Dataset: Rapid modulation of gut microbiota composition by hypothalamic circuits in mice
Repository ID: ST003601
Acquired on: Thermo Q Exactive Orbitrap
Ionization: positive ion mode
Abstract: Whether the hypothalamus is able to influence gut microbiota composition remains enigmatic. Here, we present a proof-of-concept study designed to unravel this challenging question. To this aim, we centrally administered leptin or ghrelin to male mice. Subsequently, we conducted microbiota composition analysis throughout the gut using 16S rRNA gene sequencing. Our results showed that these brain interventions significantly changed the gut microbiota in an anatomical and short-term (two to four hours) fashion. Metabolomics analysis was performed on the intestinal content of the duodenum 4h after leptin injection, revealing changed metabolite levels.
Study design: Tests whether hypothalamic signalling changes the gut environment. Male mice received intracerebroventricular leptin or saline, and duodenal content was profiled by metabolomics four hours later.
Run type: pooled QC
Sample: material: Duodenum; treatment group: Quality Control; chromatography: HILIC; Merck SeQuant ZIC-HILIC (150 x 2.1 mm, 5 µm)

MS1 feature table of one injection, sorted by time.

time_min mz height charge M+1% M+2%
12.18 568.2911 5.2e5 1 32 -
12.18 148.0426 1.8e5 - - -
12.18 349.1715 1.7e5 - - -
12.18 434.2241 1.2e5 - - -
12.18 369.2127 9.2e4 - - -
12.18 304.1500 8.6e4 - - -
12.23 221.1131 6.8e5 - - -
12.23 75.0554 1.2e5 - - -
12.23 166.0973 9.1e4 - - -
12.23 405.1974 7.8e4 - - -
12.23 131.1204 7.1e4 - - -
12.23 156.1018 5.9e4 - - -
12.23 172.1331 5.6e4 - - -
12.23 787.6032 4.4e4 - - -
12.29 218.1134 8.2e5 - - -
12.29 60.0811 3.7e5 - - -
12.29 152.0221 2.3e5 - - -
12.29 83.0400 1.9e5 - - -
12.29 758.5692 1.5e5 - - -
12.29 130.1226 1.2e5 - - -
12.29 420.2084 1.2e5 - - -
12.29 114.0556 1.2e5 - - -
12.29 130.1086 1.0e5 - - -
12.29 502.4976 9.3e4 - - -
12.29 387.2958 8.8e4 - - -
12.29 152.1071 7.5e4 - - -
12.29 96.0574 7.5e4 - - -
12.29 166.1226 5.7e4 - - -
12.34 204.0979 1.1e6 - - -
12.34 114.0622 8.0e5 - - -
12.34 249.1078 3.5e5 - - -
12.34 114.0333 2.8e5 - - -
12.34 485.3582 2.1e5 - - -
12.34 173.0921 2.0e5 - - -
12.34 407.2648 2.0e5 - - -
12.34 166.0802 1.6e5 - - -
12.34 243.1828 1.3e5 - - -
12.34 200.1029 9.4e4 - - -
12.34 180.9897 7.0e4 - - -
12.34 81.0252 6.4e4 - - -
12.34 212.1491 6.3e4 - - -
12.34 138.9953 5.6e4 - - -
12.34 95.0564 4.8e4 - - -
12.39 74.0965 1.4e6 - - -
12.39 88.0757 8.6e5 - - -
12.39 319.1608 8.5e5 - - -
12.39 437.1334 4.2e5 - - -
12.39 425.2505 1.6e5 - - -
12.39 532.3241 1.1e5 - - -
12.39 242.1497 7.4e4 - - -
12.39 533.3258 6.4e4 - - -
12.39 210.1236 6.3e4 - - -
12.39 396.3104 6.1e4 - - -
12.39 406.2947 5.5e4 - - -
12.39 149.0711 5.4e4 - - -
12.39 199.1805 5.3e4 - - -
12.45 205.0818 5.0e5 - - -
12.45 247.1650 4.2e5 - - -
12.45 84.0444 1.8e5 - - -
12.45 229.1182 1.6e5 - - -
12.45 78.0460 1.4e5 - - -
12.45 282.2788 1.2e5 - - -
12.45 212.1040 1.1e5 - - -
12.45 188.1393 7.8e4 - - -
12.45 179.0637 5.7e4 - - -
12.45 133.1077 5.1e4 - - -
12.45 105.1103 5.1e4 - - -
12.50 146.0812 1.8e6 - - -
12.50 276.1577 3.2e5 - - -
12.50 230.1134 2.6e5 - - -
12.50 116.1069 2.1e5 - - -
12.50 430.3019 2.1e5 - - -
12.50 435.2711 1.4e5 - - -
12.50 116.0671 1.1e5 - - -
12.50 152.0584 9.5e4 - - -
12.50 167.0827 9.2e4 - - -
12.50 140.0705 7.9e4 - - -
12.50 166.0725 6.7e4 - - -
12.50 138.0550 6.3e4 - - -
12.50 124.0869 6.3e4 - - -
12.50 100.0393 5.8e4 - - -
12.50 102.1278 4.4e4 - - -
12.55 79.9897 1.4e6 - - -
12.55 640.4388 1.1e6 - - -
12.55 522.2028 4.4e5 - - -
12.55 203.1390 4.0e5 - - -
12.55 114.0993 3.2e5 - - -
12.55 204.0866 3.0e5 - - -
12.55 333.1401 2.5e5 - - -
12.55 190.1074 2.0e5 - - -
12.55 146.1175 1.8e5 - - -
12.55 166.0806 1.8e5 - - -
12.55 306.1293 1.5e5 - - -
12.55 527.1580 1.5e5 - - -
12.55 499.2662 1.4e5 - - -
12.55 382.2443 1.4e5 - - -
12.55 302.0631 1.2e5 - - -
12.55 155.0814 1.2e5 - - -
12.55 166.0935 1.2e5 - - -
12.55 123.0996 1.1e5 - - -
